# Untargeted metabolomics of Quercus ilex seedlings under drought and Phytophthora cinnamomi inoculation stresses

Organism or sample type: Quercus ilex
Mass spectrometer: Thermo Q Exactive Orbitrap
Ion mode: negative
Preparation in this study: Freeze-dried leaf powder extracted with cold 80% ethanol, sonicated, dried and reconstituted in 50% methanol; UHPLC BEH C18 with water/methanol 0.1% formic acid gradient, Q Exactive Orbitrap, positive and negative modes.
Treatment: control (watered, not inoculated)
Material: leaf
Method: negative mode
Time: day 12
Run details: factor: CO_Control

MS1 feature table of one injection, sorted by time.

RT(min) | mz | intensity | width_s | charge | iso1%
3.03 | 173.0817 | 6.4e6 | 4 | 1 | 9
3.04 | 661.1172 | 2.3e6 | 7 | 1 | 35
3.04 | 691.1065 | 9.2e6 | 8 | 1 | 34
3.04 | 591.1142 | 5.6e6 | 8 | 1 | 40
3.04 | 112.9816 | 2.1e6 | 9 | - | -
3.04 | 615.1113 | 1.3e6 | 7 | 1 | 41
3.04 | 390.1039 | 9.8e5 | 3 | 1 | 19
3.04 | 707.1243 | 9.1e5 | 7 | 1 | 40
3.04 | 692.0469 | 8.8e5 | 7 | - | -
3.05 | 393.0802 | 1.3e6 | 5 | 1 | 11
3.05 | 78.9590 | 2.9e6 | 1 | - | -
3.06 | 483.0779 | 2.2e6 | 3 | 1 | 23
3.07 | 680.1013 | 2.1e6 | 6 | 2 | 69
3.07 | 782.0602 | 9.8e5 | 2 | 2 | 74
3.10 | 413.0489 | 1.6e6 | 3 | 1 | 15
3.10 | 585.0584 | 9.8e5 | 2 | 2 | 55
3.10 | 547.0607 | 9.4e5 | 2 | 2 | 68
3.10 | 535.0620 | 8.4e5 | 3 | 2 | 68
3.11 | 463.1093 | 2.3e6 | 2 | 1 | 23
3.11 | 331.0668 | 1.1e6 | 3 | 1 | 15
3.12 | 78.9590 | 3.6e6 | 10 | - | -
3.13 | 423.0334 | 3.4e6 | 3 | 1 | 15
3.13 | 439.0491 | 1.6e6 | 3 | 1 | 17
3.14 | 261.0072 | 1.1e6 | 4 | - | -
3.14 | 197.0454 | 9.7e5 | 7 | - | -
3.15 | 100.9335 | 2.2e6 | 2 | - | -
3.15 | 112.9820 | 2.0e6 | 7 | - | -
3.15 | 754.0913 | 1.5e6 | 3 | 2 | 69
3.16 | 503.1174 | 3.2e6 | 3 | 1 | 18
3.16 | 405.1399 | 1.8e6 | 4 | 1 | 22
3.16 | 519.1326 | 1.1e6 | 3 | 1 | 16
3.17 | 112.9906 | 1.5e6 | 4 | - | -
3.17 | 133.0505 | 9.5e5 | 5 | - | -
3.18 | 746.0939 | 7.7e6 | 2 | 2 | 79
3.18 | 795.0824 | 8.9e5 | 2 | 2 | 69
3.20 | 147.0662 | 6.2e6 | 5 | 1 | 8
3.20 | 475.0334 | 9.2e5 | 3 | 2 | 59
3.20 | 633.0730 | 3.1e6 | 3 | 1 | 30
3.20 | 112.9817 | 1.9e6 | 5 | - | -
3.20 | 316.0326 | 1.4e6 | 2 | 2 | 37
3.21 | 591.1563 | 5.6e6 | 2 | 1 | 26
3.21 | 527.0644 | 5.2e6 | 2 | 2 | 52
3.21 | 643.1277 | 8.5e5 | 3 | 1 | 27
3.21 | 979.1700 | 8.0e5 | 4 | 1 | 49
3.21 | 881.1931 | 8.1e6 | 4 | - | -
3.21 | 883.1994 | 1.3e6 | 4 | - | -
3.22 | 686.0648 | 6.3e6 | 3 | 2 | 68
3.25 | 78.9590 | 3.4e6 | 2 | - | -
3.27 | 198.0770 | 3.6e6 | 4 | 1 | 9
3.27 | 680.1010 | 2.7e6 | 3 | 2 | 66
3.27 | 782.0601 | 1.8e6 | 3 | 2 | 68
3.27 | 550.0309 | 1.6e6 | 3 | 2 | 65
3.27 | 156.0665 | 9.7e5 | 9 | 1 | 9
3.28 | 609.1247 | 2.6e6 | 4 | 1 | 29
3.28 | 672.1040 | 1.1e6 | 3 | 2 | 50
3.29 | 153.0556 | 8.1e6 | 5 | 1 | 9
3.29 | 309.1189 | 5.3e6 | 4 | 1 | 14
3.29 | 783.5693 | 1.3e6 | 3 | 1 | 18
3.30 | 754.0912 | 1.4e6 | 6 | 2 | 91
3.30 | 610.0595 | 9.6e6 | 3 | 2 | 62
3.31 | 659.0474 | 1.1e6 | 3 | 2 | 57
3.31 | 399.1504 | 5.0e6 | 3 | 1 | 19
3.32 | 451.1224 | 1.1e6 | 3 | 1 | 13
3.32 | 607.1089 | 1.2e6 | 4 | 1 | 31
3.33 | 153.0192 | 4.5e6 | 9 | - | -
3.34 | 78.9590 | 3.6e6 | 11 | - | -
3.34 | 174.9559 | 1.5e6 | 138 | - | -
3.34 | 318.0979 | 1.1e6 | 3 | 1 | 17
3.34 | 363.1294 | 9.6e5 | 3 | 1 | 13
3.35 | 463.1092 | 1.5e6 | 3 | 1 | 23
3.35 | 377.1086 | 1.4e6 | 4 | 1 | 16
3.35 | 331.1032 | 1.7e6 | 4 | 1 | 14
3.36 | 611.5671 | 1.1e6 | 6 | 1 | 12
3.37 | 881.1931 | 8.6e6 | 4 | 1 | 50
3.37 | 393.0496 | 5.9e6 | 3 | 1 | 16
3.37 | 979.1711 | 8.0e5 | 4 | 1 | 59
3.39 | 897.1880 | 1.9e6 | 4 | 1 | 54
3.40 | 323.1345 | 7.5e6 | 4 | 1 | 13
3.40 | 401.1086 | 2.0e6 | 4 | 1 | 20
3.40 | 421.1118 | 1.2e6 | 4 | 1 | 14
3.41 | 487.1094 | 1.2e6 | 3 | 1 | 25
3.42 | 783.0683 | 9.1e6 | 3 | 1 | 38
3.42 | 391.0305 | 6.0e6 | 3 | 2 | 38
3.42 | 483.0779 | 2.4e6 | 3 | 1 | 23
3.42 | 100.9335 | 2.1e6 | 19 | - | -
3.42 | 881.0458 | 8.0e5 | 3 | 1 | 42
3.42 | 865.1981 | 1.2e6 | 4 | 1 | 50
3.43 | 218.1032 | 2.2e6 | 5 | 1 | 11
3.43 | 329.0875 | 9.5e5 | 7 | - | -
3.44 | 592.6236 | 1.3e6 | 8 | 1 | 16
3.45 | 113.9887 | 5.7e6 | 9 | - | -
3.45 | 78.9590 | 3.3e6 | 6 | - | -
3.46 | 335.1345 | 3.5e6 | 3 | 1 | 17
3.46 | 576.1270 | 6.9e6 | 4 | 2 | 65
3.46 | 469.0046 | 5.3e6 | 4 | 1 | 23
3.46 | 748.1095 | 4.1e6 | 3 | 2 | 84
3.46 | 497.1300 | 1.6e6 | 2 | 1 | 23
3.46 | 117.0555 | 1.5e6 | 4 | 1 | 7
3.46 | 299.0770 | 9.1e5 | 5 | - | -
3.48 | 405.0494 | 5.5e6 | 3 | 1 | 17
